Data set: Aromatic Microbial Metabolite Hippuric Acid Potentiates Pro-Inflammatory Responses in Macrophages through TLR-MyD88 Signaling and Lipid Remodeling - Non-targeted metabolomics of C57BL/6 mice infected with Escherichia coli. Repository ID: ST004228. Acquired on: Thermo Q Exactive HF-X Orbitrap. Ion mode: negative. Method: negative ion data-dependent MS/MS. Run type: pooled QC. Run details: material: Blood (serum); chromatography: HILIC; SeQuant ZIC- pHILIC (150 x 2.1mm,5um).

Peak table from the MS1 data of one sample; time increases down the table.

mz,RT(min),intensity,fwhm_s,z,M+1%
117.929,22.20,1.4e6,7,-,-
101.061,22.20,1.3e6,17,-,-
90.010,22.20,4.1e5,135,-,-
138.020,22.21,2.2e6,5,-,-
163.113,22.21,8.0e5,11,-,-
86.000,22.21,5.0e5,15,-,-
89.024,22.24,8.4e5,5,-,-
93.035,22.27,4.8e6,4,-,-
129.092,22.29,8.1e5,100,-,-
112.986,22.30,2.6e6,9,-,-
138.020,22.30,2.2e6,7,-,-
118.918,22.30,2.0e6,6,-,-
75.009,22.30,1.9e6,12,-,-
91.022,22.30,1.8e6,13,-,-
121.029,22.30,1.6e6,4,-,-
117.929,22.30,1.3e6,19,-,-
101.061,22.30,1.2e6,6,-,-
161.914,22.30,9.0e5,9,-,-
73.029,22.30,7.6e5,34,1,3
93.035,22.32,5.1e6,5,-,-
157.123,22.32,2.0e6,48,-,-
146.966,22.33,1.9e6,7,-,-
84.009,22.35,1.6e6,25,-,-
178.903,22.38,1.0e6,43,-,-
75.009,22.41,1.7e6,5,-,-
219.176,22.44,3.3e6,14,-,-
112.986,22.44,2.6e6,4,-,-
138.020,22.44,2.2e6,6,-,-
101.061,22.44,1.3e6,6,-,-
178.903,22.44,1.0e6,4,-,-
121.029,22.45,1.6e6,6,-,-
118.918,22.47,1.9e6,6,-,-
75.009,22.47,1.7e6,4,-,-
166.994,22.50,6.9e5,57,-,-
76.970,22.53,4.4e5,14,-,-
118.918,22.54,1.9e6,4,-,-
91.022,22.54,1.7e6,9,-,-
112.986,22.56,2.6e6,8,-,-
146.966,22.56,2.0e6,18,-,-
115.076,22.56,1.6e6,28,-,-
166.054,22.57,2.6e6,189,-,-
163.113,22.57,7.7e5,11,-,-
199.170,22.57,6.4e5,124,-,-
138.020,22.59,2.3e6,4,-,-
143.108,22.59,2.2e6,48,-,-
101.061,22.59,1.3e6,9,-,-
178.903,22.59,1.0e6,23,-,-
90.010,22.59,3.8e5,6,-,-
89.024,22.63,9.1e5,7,-,-
91.022,22.66,1.8e6,11,-,-
115.076,22.66,1.6e6,8,-,-
114.934,22.66,4.9e5,10,-,-
138.020,22.68,2.2e6,8,-,-
157.123,22.68,2.0e6,11,-,-
121.029,22.68,1.7e6,16,-,-
101.061,22.68,1.3e6,5,-,-
85.030,22.68,5.9e5,9,-,-
76.970,22.68,4.6e5,5,-,-
169.098,22.68,3.6e5,89,-,-
161.914,22.71,7.8e5,17,-,-
219.176,22.73,3.3e6,8,-,-
118.918,22.73,1.6e6,5,-,-
117.929,22.73,1.2e6,21,-,-
100.986,22.73,5.6e5,81,-,-
73.030,22.74,7.0e5,14,-,-
112.986,22.76,2.8e6,11,-,-
87.045,22.76,1.2e6,4,-,-
85.030,22.76,5.8e5,5,1,5
213.015,22.76,3.3e5,17,-,-
143.108,22.77,2.3e6,11,-,-
90.010,22.77,4.2e5,43,-,-
138.020,22.79,2.2e6,13,-,-
118.918,22.79,1.7e6,9,-,-
84.009,22.79,1.6e6,14,-,-
171.139,22.79,1.3e6,59,-,-
101.061,22.79,1.3e6,7,-,-
76.970,22.79,4.6e5,6,-,-
93.035,22.80,4.9e6,7,1,7
219.176,22.80,3.3e6,32,-,-
115.076,22.80,1.6e6,9,-,-
86.000,22.80,5.0e5,23,-,-
121.029,22.83,1.7e6,7,-,-
112.986,22.86,2.5e6,3,-,-
101.061,22.86,1.3e6,5,-,-
93.035,22.88,5.3e6,14,-,-
166.054,22.88,2.7e6,17,-,-
84.009,22.89,1.7e6,24,-,-
178.903,22.89,1.0e6,5,-,-
129.092,22.91,8.1e5,87,-,-
73.029,22.91,6.5e5,4,-,-
146.966,22.94,1.9e6,10,-,-
87.045,22.98,1.3e6,23,-,-
178.903,22.98,1.1e6,9,-,-
163.113,23.00,7.9e5,19,-,-
138.020,23.03,2.2e6,7,-,-
115.076,23.03,1.7e6,48,-,-
117.929,23.03,1.1e6,5,-,-
89.024,23.03,8.7e5,45,-,-
114.934,23.03,5.5e5,38,-,-
76.970,23.03,4.3e5,15,-,-
112.986,23.04,2.9e6,18,-,-
91.022,23.06,1.7e6,22,-,-
75.009,23.10,1.7e6,15,-,-
118.918,23.10,1.5e6,11,-,-
76.970,23.10,4.5e5,5,-,-
93.035,23.12,5.2e6,5,-,-
157.123,23.12,2.0e6,44,-,-
101.061,23.13,1.4e6,18,-,-
117.929,23.15,1.2e6,14,-,-
93.035,23.16,5.2e6,5,-,-
146.966,23.16,1.9e6,5,-,-
138.020,23.19,2.2e6,8,-,-
166.054,23.22,3.0e6,21,-,-
86.000,23.22,6.0e5,27,-,-
213.015,23.22,3.4e5,16,-,-
93.035,23.27,5.2e6,14,-,-
76.970,23.27,4.7e5,13,-,-
146.966,23.28,1.9e6,14,-,-
118.918,23.28,1.5e6,10,-,-
178.903,23.28,1.1e6,28,-,-
93.035,23.30,5.0e6,5,-,-
121.029,23.30,1.6e6,10,-,-
163.113,23.30,7.9e5,8,-,-
219.176,23.31,3.1e6,7,-,-
138.020,23.31,2.2e6,11,-,-
117.929,23.33,1.1e6,6,-,-
85.030,23.34,6.2e5,13,-,-
213.015,23.34,3.6e5,17,-,-
112.986,23.36,2.7e6,20,-,-
86.000,23.37,5.2e5,10,-,-
166.054,23.39,3.3e6,9,-,-
73.029,23.39,7.4e5,36,-,-
76.970,23.39,4.8e5,5,-,-
112.986,23.40,2.7e6,3,-,-
75.009,23.42,1.7e6,18,-,-
219.176,23.43,2.9e6,5,-,-
117.929,23.43,1.1e6,6,-,-
91.022,23.45,1.7e6,5,-,-
101.061,23.45,1.3e6,16,-,-
138.020,23.46,2.2e6,13,-,-
76.970,23.46,4.5e5,18,-,-
91.022,23.53,1.8e6,5,-,-
121.029,23.53,1.7e6,7,-,-
117.929,23.53,1.1e6,4,-,-
146.966,23.54,1.8e6,9,-,-
166.994,23.54,5.8e5,79,-,-
75.009,23.56,1.7e6,20,-,-
112.986,23.57,2.9e6,11,-,-
237.125,23.57,1.7e6,313,-,-
118.918,23.57,1.4e6,7,-,-
85.030,23.57,6.2e5,17,-,-
84.009,23.59,1.7e6,31,-,-
178.903,23.59,1.0e6,17,1,2
89.024,23.59,8.0e5,4,1,4
101.061,23.60,1.2e6,4,-,-
219.176,23.65,2.9e6,13,-,-
146.966,23.66,1.8e6,12,-,-
101.061,23.66,1.3e6,5,-,-
100.986,23.66,5.9e5,34,-,-
169.098,23.66,4.6e5,56,-,-
93.035,23.68,4.9e6,5,-,-
163.113,23.68,7.9e5,9,-,-
89.024,23.69,8.3e5,7,-,-
114.934,23.71,4.7e5,14,-,-
118.918,23.75,1.3e6,7,-,-
117.929,23.75,1.1e6,4,-,-
163.113,23.75,8.4e5,15,-,-
166.054,23.77,3.5e6,23,-,-
219.176,23.77,2.9e6,7,-,-
138.020,23.77,2.4e6,14,-,-
101.061,23.77,1.4e6,5,-,-
100.986,23.77,5.9e5,22,-,-
112.986,23.78,2.8e6,4,-,-
115.076,23.81,1.7e6,24,-,-
101.061,23.81,1.4e6,7,-,-
86.000,23.81,5.5e5,27,-,-
76.970,23.81,5.2e5,18,-,-
85.030,23.83,6.0e5,5,-,-
169.098,23.83,4.8e5,15,-,-
154.087,23.83,4.3e5,174,-,-
90.010,23.83,4.2e5,56,-,-
84.009,23.84,1.6e6,12,-,-
112.986,23.87,2.7e6,6,-,-
117.929,23.87,1.1e6,9,-,-
93.035,23.89,5.4e6,10,-,-
219.176,23.89,3.0e6,5,-,-
91.022,23.89,1.9e6,17,-,-
121.029,23.89,1.8e6,5,-,-
89.024,23.89,8.6e5,12,-,-
91.022,23.95,1.9e6,4,-,-
75.009,23.95,1.8e6,9,-,-
121.029,23.95,1.7e6,12,-,-
118.918,23.95,1.2e6,12,-,-
89.024,23.95,9.0e5,10,-,-
166.054,23.96,3.7e6,16,-,-
219.176,23.96,2.9e6,12,-,-
157.123,23.96,2.0e6,24,-,-
117.929,23.96,1.1e6,11,-,-
85.030,23.96,6.2e5,12,-,-
96.970,23.96,5.9e5,22,-,-
